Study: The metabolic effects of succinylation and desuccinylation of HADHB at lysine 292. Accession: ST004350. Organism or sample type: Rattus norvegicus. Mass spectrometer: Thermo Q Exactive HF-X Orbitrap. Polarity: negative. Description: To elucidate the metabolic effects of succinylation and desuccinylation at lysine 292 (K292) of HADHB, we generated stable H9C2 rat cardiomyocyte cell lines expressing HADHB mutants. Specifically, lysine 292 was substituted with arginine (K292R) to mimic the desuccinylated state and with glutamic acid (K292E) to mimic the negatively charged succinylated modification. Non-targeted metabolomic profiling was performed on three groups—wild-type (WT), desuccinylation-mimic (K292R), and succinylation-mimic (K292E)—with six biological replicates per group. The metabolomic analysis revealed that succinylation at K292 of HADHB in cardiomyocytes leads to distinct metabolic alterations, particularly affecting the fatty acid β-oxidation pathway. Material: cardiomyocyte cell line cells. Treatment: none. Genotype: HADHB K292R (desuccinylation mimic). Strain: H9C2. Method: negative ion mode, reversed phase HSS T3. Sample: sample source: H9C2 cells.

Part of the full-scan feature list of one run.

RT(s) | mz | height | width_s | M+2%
27 | 152.002 | 4.2e5 | 28 | -
34 | 86.024 | 1.4e6 | 28 | -
35 | 176.980 | 2.6e6 | 4 | -
35 | 374.985 | 1.0e6 | 4 | -
35 | 96.008 | 9.7e5 | 9 | -
35 | 178.979 | 9.5e5 | 3 | -
35 | 164.835 | 6.9e5 | 4 | -
36 | 314.979 | 2.2e6 | 4 | -
37 | 283.028 | 4.2e6 | 5 | -
37 | 365.030 | 3.9e6 | 4 | -
37 | 171.027 | 3.9e6 | 5 | -
37 | 478.985 | 3.1e6 | 3 | -
37 | 526.988 | 2.5e6 | 4 | -
37 | 444.983 | 2.5e6 | 4 | -
37 | 143.990 | 1.8e6 | 4 | -
37 | 154.995 | 1.4e6 | 2 | -
37 | 183.027 | 9.4e5 | 5 | -
37 | 253.030 | 9.4e5 | 5 | -
38 | 608.992 | 2.1e6 | 3 | -
38 | 690.997 | 2.0e6 | 4 | -
38 | 611.039 | 1.5e6 | 4 | -
38 | 417.036 | 1.5e6 | 3 | -
38 | 772.997 | 1.2e6 | 3 | -
38 | 169.011 | 8.5e5 | 4 | -
38 | 373.009 | 3.0e6 | 4 | -
38 | 529.038 | 2.3e6 | 4 | -
38 | 117.260 | 9.2e5 | 4 | -
38 | 499.039 | 7.6e5 | 3 | -
39 | 838.047 | 5.0e6 | 2 | -
39 | 895.020 | 4.1e6 | 3 | -
39 | 291.007 | 3.6e6 | 4 | -
39 | 127.995 | 3.0e6 | 4 | -
39 | 838.537 | 2.9e6 | 2 | -
39 | 79.448 | 2.5e6 | 4 | -
39 | 455.015 | 2.4e6 | 4 | -
39 | 96.755 | 2.2e6 | 4 | -
39 | 619.021 | 1.7e6 | 3 | -
39 | 209.004 | 1.6e6 | 4 | -
39 | 76.257 | 1.5e6 | 3 | -
39 | 155.032 | 1.1e6 | 4 | -
39 | 473.109 | 1.1e6 | 3 | -
40 | 145.097 | 3.2e6 | 5 | -
40 | 238.994 | 2.7e6 | 4 | -
40 | 76.255 | 2.5e6 | 4 | -
40 | 96.759 | 1.6e6 | 4 | -
40 | 117.256 | 1.6e6 | 4 | -
41 | 227.101 | 3.3e6 | 3 | -
43 | 372.850 | 5.7e6 | 3 | -
43 | 450.758 | 4.9e6 | 3 | -
43 | 238.863 | 3.9e6 | 2 | -
43 | 470.747 | 3.6e6 | 4 | -
43 | 318.886 | 2.9e6 | 3 | -
44 | 368.753 | 5.9e6 | 4 | -
44 | 374.850 | 5.8e6 | 3 | -
44 | 427.706 | 4.4e6 | 6 | -
44 | 397.730 | 4.2e6 | 13 | -
44 | 379.740 | 3.5e6 | 3 | -
44 | 546.624 | 3.2e6 | 4 | -
44 | 399.726 | 2.9e6 | 13 | -
44 | 396.732 | 2.5e6 | 5 | -
44 | 308.801 | 1.9e6 | 12 | -
44 | 662.540 | 1.7e6 | 13 | -
44 | 276.836 | 1.6e6 | 8 | -
44 | 464.723 | 6.1e6 | 3 | -
44 | 484.665 | 6.0e6 | 7 | -
44 | 485.665 | 5.6e6 | 4 | -
44 | 660.550 | 5.1e6 | 4 | -
44 | 600.604 | 5.0e6 | 3 | -
44 | 274.792 | 4.9e6 | 5 | -
44 | 518.603 | 4.9e6 | 6 | -
44 | 168.857 | 4.9e6 | 5 | -
44 | 308.820 | 4.8e6 | 3 | -
44 | 406.763 | 4.8e6 | 3 | -
44 | 602.589 | 4.7e6 | 4 | -
44 | 346.729 | 4.6e6 | 4 | -
44 | 810.396 | 4.6e6 | 4 | -
44 | 156.877 | 4.6e6 | 6 | -
44 | 166.860 | 4.5e6 | 6 | -
44 | 306.821 | 4.3e6 | 4 | -
44 | 516.605 | 4.3e6 | 5 | -
44 | 522.638 | 4.2e6 | 4 | -
44 | 366.779 | 4.2e6 | 5 | -
44 | 524.676 | 4.1e6 | 11 | -
44 | 428.704 | 4.0e6 | 3 | -
44 | 573.603 | 4.0e6 | 3 | -
44 | 588.618 | 4.0e6 | 5 | -
44 | 618.550 | 3.9e6 | 5 | -
44 | 332.750 | 3.8e6 | 6 | -
44 | 296.838 | 3.8e6 | 9 | -
44 | 405.717 | 3.6e6 | 6 | -
44 | 604.588 | 3.5e6 | 8 | -
44 | 620.545 | 3.4e6 | 5 | -
44 | 364.780 | 3.4e6 | 5 | -
44 | 646.568 | 3.3e6 | 6 | -
44 | 310.817 | 3.1e6 | 8 | -
44 | 457.682 | 2.8e6 | 4 | -
44 | 366.757 | 2.8e6 | 5 | -
44 | 407.714 | 2.1e6 | 9 | -
44 | 370.772 | 1.9e6 | 4 | -
44 | 480.696 | 1.8e6 | 12 | -
45 | 176.009 | 5.9e6 | 9 | -
45 | 288.769 | 5.9e6 | 5 | -
45 | 340.736 | 5.8e6 | 4 | -
45 | 402.690 | 5.5e6 | 4 | -
45 | 404.733 | 5.3e6 | 5 | -
45 | 228.812 | 5.2e6 | 4 | -
45 | 426.710 | 4.7e6 | 13 | -
45 | 112.895 | 3.9e6 | 5 | -
45 | 574.562 | 3.7e6 | 4 | -
45 | 412.963 | 3.4e6 | 5 | -
45 | 551.611 | 3.3e6 | 3 | -
45 | 580.561 | 3.3e6 | 4 | -
45 | 792.424 | 3.2e6 | 6 | -
45 | 370.749 | 3.1e6 | 5 | -
45 | 286.819 | 3.0e6 | 8 | -
45 | 493.651 | 3.0e6 | 5 | -
45 | 678.512 | 3.0e6 | 4 | -
45 | 494.653 | 2.9e6 | 5 | -
45 | 572.609 | 2.5e6 | 4 | -
45 | 170.854 | 2.2e6 | 6 | -
45 | 814.387 | 1.9e6 | 4 | -
45 | 341.903 | 1.7e6 | 13 | -
45 | 343.900 | 1.5e6 | 12 | -
46 | 400.691 | 6.0e6 | 5 | -
46 | 440.680 | 6.0e6 | 6 | -
46 | 484.670 | 5.1e6 | 13 | -
46 | 506.623 | 4.9e6 | 7 | -
46 | 355.004 | 4.5e6 | 4 | -
46 | 796.414 | 4.4e6 | 5 | -
46 | 508.668 | 4.2e6 | 4 | -
46 | 516.642 | 4.0e6 | 3 | -
46 | 398.728 | 3.9e6 | 7 | -
46 | 462.642 | 3.9e6 | 6 | -
46 | 404.685 | 3.6e6 | 5 | -
46 | 410.966 | 3.6e6 | 4 | -
46 | 283.944 | 3.4e6 | 9 | -
46 | 402.737 | 3.3e6 | 7 | -
46 | 514.644 | 3.2e6 | 4 | -
46 | 502.681 | 3.1e6 | 4 | -
46 | 369.748 | 2.9e6 | 5 | -
46 | 566.582 | 2.9e6 | 4 | -
46 | 390.709 | 2.7e6 | 6 | -
46 | 189.988 | 2.6e6 | 7 | -
46 | 168.027 | 2.6e6 | 5 | -
46 | 470.922 | 2.5e6 | 4 | -
46 | 462.690 | 2.5e6 | 10 | -
46 | 468.925 | 2.4e6 | 5 | -
46 | 357.839 | 2.3e6 | 7 | -
46 | 464.688 | 2.2e6 | 4 | -
46 | 355.842 | 2.2e6 | 5 | -
46 | 348.771 | 2.2e6 | 4 | -
46 | 520.649 | 1.9e6 | 8 | -
46 | 188.020 | 1.9e6 | 4 | -
46 | 508.625 | 1.8e6 | 6 | -
46 | 241.922 | 1.8e6 | 6 | -
46 | 554.606 | 1.6e6 | 5 | -
46 | 676.506 | 1.5e6 | 4 | -
46 | 79.956 | 1.5e6 | 6 | -
46 | 438.721 | 1.3e6 | 4 | -
46 | 124.001 | 1.1e6 | 4 | -
47 | 504.677 | 6.1e6 | 13 | -
47 | 92.934 | 5.9e6 | 13 | -
47 | 498.641 | 4.7e6 | 6 | -
47 | 206.001 | 4.5e6 | 6 | -
47 | 543.625 | 4.2e6 | 6 | -
47 | 346.774 | 3.9e6 | 10 | -
47 | 406.733 | 3.6e6 | 5 | -
47 | 334.795 | 3.4e6 | 6 | -
47 | 119.946 | 3.3e6 | 5 | -
47 | 414.734 | 3.2e6 | 13 | -
47 | 440.717 | 3.1e6 | 6 | -
47 | 344.778 | 3.0e6 | 6 | -
47 | 288.816 | 3.0e6 | 7 | -
47 | 444.720 | 2.9e6 | 12 | -
47 | 297.882 | 2.7e6 | 7 | -
47 | 545.624 | 2.6e6 | 3 | -
47 | 239.924 | 2.1e6 | 7 | -
47 | 622.541 | 2.0e6 | 6 | -
47 | 456.686 | 2.0e6 | 12 | -
47 | 562.636 | 2.0e6 | 13 | -
47 | 367.752 | 1.9e6 | 10 | -
47 | 518.647 | 1.7e6 | 5 | -
47 | 506.715 | 1.6e6 | 11 | -
47 | 483.668 | 1.6e6 | 4 | -
47 | 477.683 | 1.4e6 | 9 | -
47 | 512.651 | 1.1e6 | 10 | -
47 | 448.715 | 5.0e6 | 7 | -
47 | 448.760 | 3.5e6 | 13 | -
47 | 145.013 | 3.4e6 | 3 | -
47 | 154.061 | 2.9e6 | 11 | -
47 | 115.003 | 2.8e6 | 4 | -
47 | 253.003 | 2.7e6 | 3 | -
47 | 227.982 | 2.6e6 | 6 | -
47 | 532.696 | 2.3e6 | 10 | -
47 | 160.061 | 1.6e6 | 4 | -
47 | 243.062 | 1.6e6 | 7 | -
47 | 187.038 | 1.3e6 | 4 | -
48 | 151.062 | 5.6e6 | 4 | -
48 | 274.986 | 3.7e6 | 3 | -
48 | 445.972 | 3.4e6 | 3 | -
